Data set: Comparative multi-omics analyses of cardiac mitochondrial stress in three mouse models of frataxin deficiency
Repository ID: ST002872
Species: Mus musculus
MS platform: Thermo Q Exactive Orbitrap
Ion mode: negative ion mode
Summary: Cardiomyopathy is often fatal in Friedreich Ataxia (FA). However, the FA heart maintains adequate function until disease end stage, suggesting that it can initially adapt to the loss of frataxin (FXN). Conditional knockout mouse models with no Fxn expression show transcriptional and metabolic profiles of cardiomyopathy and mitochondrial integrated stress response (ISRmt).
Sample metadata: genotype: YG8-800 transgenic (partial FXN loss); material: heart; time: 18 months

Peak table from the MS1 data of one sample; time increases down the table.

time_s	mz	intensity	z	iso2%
234	155.002	3.1e5	-	-
234	149.061	1.6e5	-	-
234	175.072	1.3e5	-	-
234	235.093	2.7e4	-	-
237	114.936	9.8e4	-	-
237	151.008	2.6e4	-	-
240	189.113	2.8e4	-	-
241	308.100	8.3e4	-	-
241	284.055	3.4e4	-	-
242	248.079	9.2e4	-	-
244	173.118	3.3e4	-	-
246	202.108	3.8e4	-	-
248	159.066	1.3e5	-	-
250	119.947	2.2e5	-	-
253	122.025	2.0e5	-	-
253	109.000	4.6e4	-	-
254	203.092	3.4e4	-	-
254	304.940	2.9e4	-	-
256	135.045	3.2e5	1	-
260	151.021	2.6e4	-	-
261	121.944	7.7e4	-	-
262	165.055	1.0e5	-	-
262	119.030	2.5e4	-	-
264	151.008	2.4e4	-	-
265	150.044	2.8e4	-	-
267	155.002	3.1e5	-	-
267	168.999	3.6e4	-	-
268	116.934	2.9e5	-	-
268	146.908	8.2e4	-	-
268	167.837	5.2e4	-	-
268	169.834	4.8e4	-	-
268	203.869	4.0e4	-	-
268	148.906	3.4e4	-	-
268	132.868	2.5e4	-	-
269	123.902	2.8e5	-	-
269	147.946	1.1e5	-	-
269	125.900	9.9e4	-	-
269	149.945	6.3e4	-	-
269	204.981	5.6e4	-	-
269	109.000	4.8e4	-	-
269	127.897	3.9e4	-	-
269	214.833	3.2e4	-	-
269	205.867	3.1e4	-	-
269	103.957	3.1e4	-	-
269	212.835	2.9e4	-	-
269	158.871	2.7e4	-	-
269	171.831	2.4e4	-	-
272	151.008	2.3e4	-	-
275	485.177	5.7e4	1	-
276	263.044	2.3e5	1	34
276	287.088	1.1e5	1	-
276	133.992	2.9e4	-	-
276	151.009	2.6e4	-	-
276	141.011	2.4e4	-	-
277	227.067	2.0e5	1	-
277	290.063	1.0e5	-	-
277	172.098	6.6e4	-	-
279	179.035	1.1e5	-	-
279	261.134	1.0e5	1	-
279	125.900	2.6e4	-	-
280	139.076	3.1e4	-	-
283	210.044	2.6e5	1	-
283	193.023	2.7e4	-	-
287	155.002	3.1e5	-	-
289	147.066	5.1e4	-	-
289	203.092	3.9e4	-	-
291	192.067	8.3e4	-	-
292	158.082	1.5e5	-	-
295	138.988	2.5e4	-	-
296	206.085	2.8e5	1	-
296	135.895	2.5e4	-	-
298	237.091	3.8e4	-	-
298	315.106	3.7e4	-	-
300	114.936	1.2e5	-	-
300	149.001	4.6e4	-	-
302	122.025	1.9e5	-	-
302	131.071	1.3e5	-	-
302	188.002	9.5e4	-	-
302	119.031	3.2e4	-	-
302	192.991	2.9e4	-	-
302	201.124	2.7e4	-	-
302	151.009	2.4e4	-	-
306	159.102	6.6e4	-	-
306	228.070	2.4e4	-	-
308	109.001	4.9e4	-	-
310	114.936	1.2e5	-	-
310	151.009	2.3e4	-	-
311	188.093	3.4e4	-	-
312	158.118	3.5e4	-	-
312	126.936	3.3e4	-	-
312	149.028	2.8e4	-	-
312	128.933	2.5e4	-	-
313	219.014	4.0e4	-	-
315	313.099	2.7e4	-	-
315	238.968	2.4e4	-	-
316	190.054	1.4e5	-	-
316	118.969	8.8e4	-	-
316	345.015	5.2e4	-	-
316	541.172	4.8e4	-	-
316	490.118	4.0e4	-	-
316	370.074	3.1e4	-	-
316	125.900	2.6e4	-	-
316	320.971	2.6e4	-	-
316	368.977	2.5e4	-	-
317	155.002	2.7e5	-	-
317	116.972	2.6e5	-	-
317	533.186	1.8e5	1	-
317	408.113	6.9e4	-	-
317	198.975	5.2e4	-	-
317	280.978	3.4e4	-	-
317	406.051	3.1e4	-	-
317	267.108	2.9e4	-	-
319	312.095	2.2e5	-	-
319	348.092	1.5e5	1	-
319	109.000	5.0e4	-	-
319	324.048	3.1e4	-	-
319	267.086	2.6e4	-	-
319	366.014	2.5e4	-	-
320	430.095	7.7e4	-	-
320	141.011	2.9e4	-	-
320	361.114	2.3e4	-	-
321	178.051	2.6e5	-	-
321	112.015	3.9e4	-	-
321	149.946	3.3e4	-	-
321	125.900	2.6e4	-	-
322	155.002	2.9e5	-	-
322	256.032	3.6e4	-	-
324	246.981	1.4e5	-	-
324	262.955	3.0e4	-	-
324	410.987	2.8e4	-	-
324	220.944	2.5e4	-	-
324	134.052	2.4e4	-	-
325	247.119	4.3e4	-	-
325	168.005	3.9e4	-	-
326	172.021	3.0e4	-	-
328	170.024	9.7e4	-	-
329	197.043	1.3e5	-	-
329	109.000	5.1e4	-	-
329	119.030	2.7e4	-	-
330	114.936	1.1e5	-	-
330	188.939	2.4e4	-	-
333	194.906	7.2e4	-	-
333	178.072	5.0e4	-	-
333	218.049	3.9e4	-	-
334	214.049	4.1e4	-	-
336	143.991	1.4e5	-	-
336	204.970	9.9e4	-	-
336	119.037	7.1e4	-	-
336	183.007	3.9e4	-	-
337	188.072	8.0e4	-	-
337	286.974	5.4e4	-	-
337	109.000	4.3e4	-	-
338	201.124	3.1e4	-	-
338	210.008	2.6e4	-	-
341	175.097	2.9e4	-	-
342	113.049	3.2e4	-	-
342	130.059	3.1e4	-	-
342	194.013	3.0e4	-	-
342	352.945	2.7e4	-	-
345	149.989	6.1e4	-	-
345	174.023	3.9e4	-	-
345	231.135	3.0e4	-	-
346	122.025	1.9e5	-	-
346	186.113	5.8e4	-	-
346	125.900	2.9e4	-	-
348	176.039	1.9e5	-	-
348	194.049	6.9e4	-	-
348	146.028	2.8e4	-	-
350	155.002	3.2e5	-	-
350	268.140	1.3e5	-	-
350	114.936	1.2e5	-	-
350	208.119	9.6e4	-	-
352	244.096	4.4e4	-	-
352	226.069	4.1e4	-	-
352	264.145	3.2e4	-	-
353	112.015	4.0e4	-	-
353	229.044	3.7e4	-	-
354	109.001	4.6e4	-	-
354	148.062	2.9e4	-	-
354	119.031	2.4e4	-	-
356	87.045	1.1e5	-	-
357	208.065	6.3e4	-	-
360	114.936	1.0e5	-	-
360	149.988	6.5e4	-	-
360	125.900	2.4e4	-	-
361	147.066	1.0e5	-	-
362	429.050	7.3e4	-	-
362	301.021	7.0e4	-	-
362	347.047	6.0e4	-	-
362	200.056	4.5e4	-	-
362	360.998	3.3e4	-	-
362	244.059	2.9e4	-	-
362	328.040	2.7e4	-	-
362	407.055	2.3e4	-	-
363	407.068	1.4e5	1	-
363	487.131	5.0e4	-	-
363	289.068	4.5e4	-	-
363	383.024	3.4e4	-	-
363	341.039	2.7e4	-	-
365	378.061	2.0e5	1	-
